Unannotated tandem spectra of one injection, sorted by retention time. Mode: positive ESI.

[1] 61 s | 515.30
(478.380 999)
(487.396 849)
(479.424 335)
(497.316 248)
(457.057 227)
(496.275 215)
(483.304 153)
(396.315 130)
(465.333 127)
(447.249 105)
(471.343 99)
(398.986 99)
(309.153 96)
(455.149 94)
(470.330 94)
(451.264 90)
(352.271 88)
(482.385 72)
(444.382 63)
(476.761 61)
(456.086 55)
(365.346 53)
(326.979 44)
(486.361 44)
(454.209 41)
(395.159 39)
(484.181 36)
(446.296 36)
(458.271 36)
(388.980 30)

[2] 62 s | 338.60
(321.235 999)
(303.240 883)
(295.260 827)
(320.060 548)
(311.138 448)
(226.075 223)
(302.181 222)
(281.051 196)
(236.161 166)
(247.042 149)
(265.116 98)
(279.251 92)
(322.312 91)
(282.351 88)
(223.049 86)
(280.242 85)
(209.065 76)
(191.929 74)
(193.195 69)
(232.241 68)
(198.252 68)
(309.035 67)
(300.674 66)
(205.201 64)
(323.250 64)
(329.261 62)
(203.226 58)
(307.213 53)
(199.042 49)
(211.959 48)
(153.062 46)
(179.177 44)
(207.155 43)
(156.000 43)
(221.086 43)
(216.063 40)

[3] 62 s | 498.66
(467.336 999)
(449.290 705)
(480.379 500)
(437.231 82)
(442.245 80)
(441.238 76)
(462.197 68)
(440.339 40)
(481.327 35)
(438.214 35)
(455.254 34)
(236.227 32)

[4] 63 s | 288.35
(270.116 999)
(271.207 215)
(252.028 153)
(278.715 97)
(187.154 54)

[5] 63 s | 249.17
(231.106 999)
(94.929 180)
(207.113 154)
(181.091 112)
(232.079 93)
(137.013 86)
(221.138 70)
(203.049 62)
(189.083 45)
(80.908 36)
(205.122 35)

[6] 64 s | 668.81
(552.872 999)
(550.545 819)
(610.558 576)
(552.083 366)
(632.411 354)
(608.773 261)
(650.455 161)
(548.579 156)
(432.658 145)
(434.656 143)
(481.434 142)
(609.858 126)
(551.271 104)
(631.701 98)
(630.129 97)
(624.044 96)
(549.862 88)
(631.033 79)
(611.488 76)
(480.832 71)
(649.651 69)
(627.970 65)
(493.542 63)
(532.373 57)
(460.369 55)
(499.266 52)
(607.892 52)
(636.021 47)
(653.084 40)
(494.914 40)
(527.407 39)
(600.753 37)
(542.413 35)
(536.445 35)
(598.464 34)
(437.330 33)

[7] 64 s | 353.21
(295.002 999)
(335.027 231)
(292.855 129)
(317.159 97)
(234.823 58)
(311.179 56)
(297.188 49)
(309.040 47)
(296.074 47)
(236.905 39)
(325.113 35)
(310.269 33)

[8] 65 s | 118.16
(58.928 999)
(72.059 946)
(57.944 849)
(100.078 336)
(89.940 147)
(101.015 62)

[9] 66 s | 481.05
(355.287 999)
(462.329 885)
(449.277 560)
(463.263 555)
(421.174 263)
(444.230 246)
(422.125 240)
(364.661 219)
(406.421 198)
(431.268 196)
(423.135 196)
(362.652 171)
(445.312 144)
(420.230 137)
(409.312 124)
(448.316 120)
(412.320 118)
(349.227 117)
(437.282 115)
(452.352 108)
(408.323 96)
(450.289 87)
(436.287 86)
(424.275 86)
(417.336 79)
(386.092 65)
(434.323 65)
(435.204 61)
(453.360 57)
(381.282 57)
(419.263 57)
(143.994 56)
(367.284 56)
(418.321 55)
(465.318 55)
(392.186 49)

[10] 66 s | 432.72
(374.888 999)
(316.891 294)
(314.804 196)
(373.101 182)
(414.337 168)
(415.340 146)
(290.307 119)
(376.323 90)
(372.284 73)
(405.320 69)
(361.321 63)
(360.258 58)
(397.145 54)
(312.978 53)
(201.060 48)
(316.103 46)
(387.252 46)
(364.293 42)
(396.279 39)
(202.228 38)
(363.310 36)
(394.175 34)
(346.268 33)
(190.228 32)

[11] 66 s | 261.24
(233.160 999)
(200.823 177)
(224.977 101)
(202.844 99)
(243.034 50)
(215.013 41)
(119.975 41)

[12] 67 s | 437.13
(401.251 999)
(419.294 838)
(377.062 411)
(418.287 405)
(318.935 395)
(400.437 386)
(399.072 372)
(379.256 370)
(421.265 303)
(321.117 281)
(376.288 172)
(345.234 154)
(363.249 153)
(408.306 153)
(303.331 134)
(387.137 124)
(317.196 121)
(343.420 118)
(365.379 110)
(422.210 102)
(335.259 100)
(393.201 96)
(380.321 96)
(333.209 91)
(271.118 78)
(409.384 75)
(178.170 69)
(253.005 65)
(357.303 62)
(323.370 62)
(392.271 59)
(309.282 58)
(391.295 55)
(423.072 53)
(325.190 51)
(200.925 50)

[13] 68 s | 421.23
(321.224 999)
(385.170 532)
(362.963 505)
(347.170 379)
(392.901 375)
(259.061 368)
(341.132 365)
(305.016 303)
(403.272 234)
(147.064 214)
(360.967 201)
(349.319 175)
(302.847 173)
(377.098 169)
(375.112 165)
(301.077 157)
(389.311 148)
(384.158 145)
(293.187 138)
(309.260 136)
(290.072 134)
(339.287 130)
(391.971 123)
(376.077 107)
(412.418 107)
(366.184 105)
(221.135 101)
(362.288 100)
(394.113 100)
(327.017 98)
(310.662 95)
(222.790 83)
(275.091 82)
(359.261 80)
(381.993 75)
(380.829 69)

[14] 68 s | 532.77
(504.396 999)
(514.257 961)
(496.234 828)
(503.764 490)
(414.443 367)
(476.359 365)
(474.945 323)
(515.282 310)
(474.074 297)
(488.447 277)
(415.341 234)
(473.064 230)
(296.096 209)
(416.399 169)
(505.359 160)
(471.849 154)
(412.983 140)
(489.326 129)
(463.947 115)
(490.315 106)
(517.151 106)
(497.285 106)
(518.146 106)
(450.892 104)
(458.437 103)
(367.850 99)
(461.273 95)
(494.407 92)
(327.267 83)
(486.171 77)
(477.269 72)
(500.169 72)
(501.231 67)
(444.318 62)
(292.840 61)
(386.270 61)

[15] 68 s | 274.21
(256.056 999)
(259.027 134)
(217.161 102)
(230.003 90)
(237.772 83)
(216.122 77)
(236.227 49)
(239.026 41)
(228.154 39)
(248.162 39)
(173.925 39)
(254.125 34)
(218.245 31)

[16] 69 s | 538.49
(520.246 999)
(482.239 481)
(480.360 412)
(511.374 241)
(481.301 232)
(422.262 227)
(477.315 210)
(422.919 200)
(494.419 176)
(523.175 166)
(502.315 149)
(478.511 142)
(420.419 132)
(479.536 130)
(454.260 122)
(395.386 119)
(510.704 111)
(471.063 106)
(483.245 105)
(493.266 102)
(326.937 98)
(413.270 90)
(495.389 87)
(509.555 79)
(295.059 71)
(522.327 71)
(417.954 66)
(500.216 62)
(467.495 60)
(394.689 52)
(512.671 48)
(298.254 45)
(309.180 42)
(345.954 40)
(464.215 40)
(362.320 37)

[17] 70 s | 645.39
(587.215 999)
(529.070 836)
(609.099 781)
(614.352 556)
(596.413 535)
(526.662 457)
(449.446 399)
(586.383 398)
(627.372 391)
(626.228 337)
(606.324 239)
(608.120 231)
(607.189 225)
(585.317 197)
(601.425 191)
(613.247 190)
(584.598 167)
(570.413 149)
(580.729 137)
(469.425 135)
(528.320 131)
(576.976 129)
(509.216 125)
(600.664 110)
(527.457 102)
(556.957 101)
(615.288 92)
(389.450 89)
(470.918 88)
(311.156 86)
(371.764 86)
(325.101 86)
(602.408 84)
(293.264 83)
(612.336 80)
(301.833 75)

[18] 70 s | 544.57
(526.306 999)
(500.261 346)
(527.347 229)
(501.279 158)
(518.719 96)
(428.728 82)
(485.307 78)
(487.035 63)
(484.343 62)
(486.089 30)

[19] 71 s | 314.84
(198.852 999)
(196.927 659)
(296.198 535)
(136.031 365)
(256.789 363)
(282.183 212)
(254.719 162)
(279.081 133)
(272.102 125)
(297.174 107)
(132.118 66)
(258.030 59)
(278.207 57)
(286.225 54)
(290.332 49)
(97.036 49)
(119.943 49)
(268.181 46)
(273.056 43)
(269.106 42)
(270.223 40)
(283.190 38)
(178.958 37)
(221.019 36)
(280.947 35)
(277.077 31)

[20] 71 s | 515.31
(478.454 999)
(487.284 720)
(479.475 414)
(497.346 253)
(457.233 226)
(496.461 194)
(399.018 194)
(396.414 189)
(483.347 179)
(456.460 148)
(465.354 136)
(451.449 111)
(271.220 91)
(308.948 90)
(326.846 83)
(444.314 82)
(484.400 80)
(471.327 78)
(458.146 78)
(352.135 76)
(454.529 75)
(468.751 73)
(388.376 67)
(455.294 63)
(397.377 60)
(476.568 60)
(333.958 59)
(365.240 58)
(447.114 53)
(435.344 53)
(432.466 52)
(446.073 51)
(470.445 50)
(341.259 49)
(352.741 46)
(395.289 42)

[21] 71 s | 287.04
(270.073 999)
(186.138 579)
(269.100 396)
(230.121 209)
(203.076 137)
(229.033 123)
(278.066 105)
(231.145 102)
(259.255 100)
(227.026 82)
(251.024 71)
(204.176 69)
(219.026 62)
(180.063 59)
(249.172 58)
(278.880 58)
(258.196 57)
(243.257 47)
(175.085 44)
(240.961 38)
(179.051 38)
(214.210 37)

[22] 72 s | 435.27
(377.204 999)
(399.043 833)
(374.980 565)
(316.951 560)
(319.061 426)
(420.128 363)
(417.334 342)
(416.300 231)
(355.361 169)
(200.883 149)
(314.937 143)
(380.116 140)
(397.079 132)
(237.085 124)
(363.298 119)
(406.364 114)
(425.973 93)
(407.261 90)
(379.006 85)
(392.187 70)
(282.334 69)
(290.248 68)
(307.277 64)
(333.349 63)
(202.194 60)
(228.126 60)
(385.064 59)
(391.231 59)
(258.860 57)
(347.116 54)
(178.215 52)
(255.041 50)
(196.906 49)
(318.157 47)
(390.397 47)
(362.318 46)

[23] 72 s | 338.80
(321.369 999)
(303.093 635)
(295.178 483)
(311.165 473)
(320.346 256)
(279.107 204)
(226.117 153)
(301.005 136)
(322.868 125)
(265.105 98)
(302.156 79)
(297.060 72)
(281.137 72)
(324.160 66)
(296.128 65)
(280.304 63)
(184.161 62)
(236.203 54)
(212.241 51)
(192.120 49)
(273.949 48)
(185.878 47)
(264.186 45)
(268.318 45)
(328.953 41)
(306.107 38)
(125.089 37)
(240.301 37)
(209.106 36)
(215.257 36)
(142.024 36)
(225.032 36)
(282.304 35)
(254.095 33)
(299.232 31)
(274.874 30)

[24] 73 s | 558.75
(515.222 999)
(540.298 374)
(532.523 369)
(541.322 132)
(309.180 110)
(531.527 92)
(471.323 81)
(500.508 60)
(501.304 58)
(443.050 36)
(499.446 34)
(522.374 34)
(442.198 31)
(432.925 31)

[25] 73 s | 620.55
(562.274 999)
(560.282 894)
(502.292 755)
(601.498 753)
(602.293 732)
(584.357 616)
(582.048 533)
(588.416 497)
(504.092 415)
(589.424 320)
(480.360 299)
(587.375 264)
(481.350 249)
(583.445 229)
(503.237 221)
(561.345 216)
(576.420 206)
(599.906 189)
(499.556 178)
(563.436 176)
(505.082 164)
(437.293 149)
(603.290 138)
(545.534 136)
(577.594 127)
(317.193 120)
(590.286 118)
(570.484 113)
(579.520 111)
(438.385 104)
(341.302 98)
(451.249 97)
(283.230 95)
(552.189 89)
(591.357 85)
(605.993 85)

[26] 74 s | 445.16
(427.463 999)
(426.344 866)
(401.146 766)
(387.002 756)
(408.401 702)
(327.289 689)
(362.344 544)
(412.797 534)
(376.919 488)
(329.289 443)
(407.061 378)
(325.294 370)
(409.171 366)
(326.388 318)
(294.334 292)
(400.402 263)
(385.216 241)
(388.205 232)
(292.894 227)
(429.199 179)
(411.978 172)
(208.954 171)
(316.361 166)
(402.106 165)
(402.909 153)
(331.216 139)
(373.318 130)
(398.254 129)
(383.258 122)
(319.090 118)
(369.030 114)
(390.954 108)
(345.208 99)
(420.745 98)
(364.265 97)
(340.095 94)

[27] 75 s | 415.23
(357.189 999)
(333.324 395)
(355.308 247)
(347.061 140)
(376.434 138)
(296.829 121)
(271.217 117)
(327.242 112)
(397.317 110)
(299.260 103)
(378.282 102)
(335.205 96)
(311.263 77)
(393.390 72)
(321.294 72)
(371.096 67)
(295.116 65)
(332.178 63)
(301.287 60)
(377.240 54)
(353.320 54)
(400.238 49)
(369.132 44)
(379.311 41)
(386.142 41)
(302.013 40)
(298.337 35)
(374.663 35)
(413.419 32)

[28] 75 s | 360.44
(300.230 999)
(322.184 296)
(244.950 140)
(324.086 132)
(242.797 128)
(342.157 126)
(302.297 122)
(243.884 109)
(343.167 91)
(268.286 88)
(303.033 66)
(328.298 58)
(325.224 54)
(304.134 51)
(292.077 50)
(314.086 47)
(279.988 37)
(233.143 34)

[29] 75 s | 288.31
(270.027 999)
(252.303 565)
(271.069 327)
(146.097 296)
(274.732 214)
(278.837 133)
(99.969 131)
(173.168 102)
(106.058 60)
(253.253 58)
(207.108 56)
(175.153 52)
(260.112 52)
(187.047 42)
(245.033 40)
(230.232 39)
(231.122 38)
(272.084 37)
(263.095 36)
(242.174 34)

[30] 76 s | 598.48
(566.381 999)
(449.285 678)
(548.407 648)
(431.332 230)
(567.366 158)
(580.344 102)
(450.354 93)
(549.513 73)
(579.399 54)
(562.370 49)
(432.357 48)
(560.375 37)

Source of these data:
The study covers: Pseudoalteromonas sp OT59, Penicillium citrinum
Acquired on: LTQ FT
Title: Interaction between Pseudoalteromonas sp OT59 and Penicillium citrinum
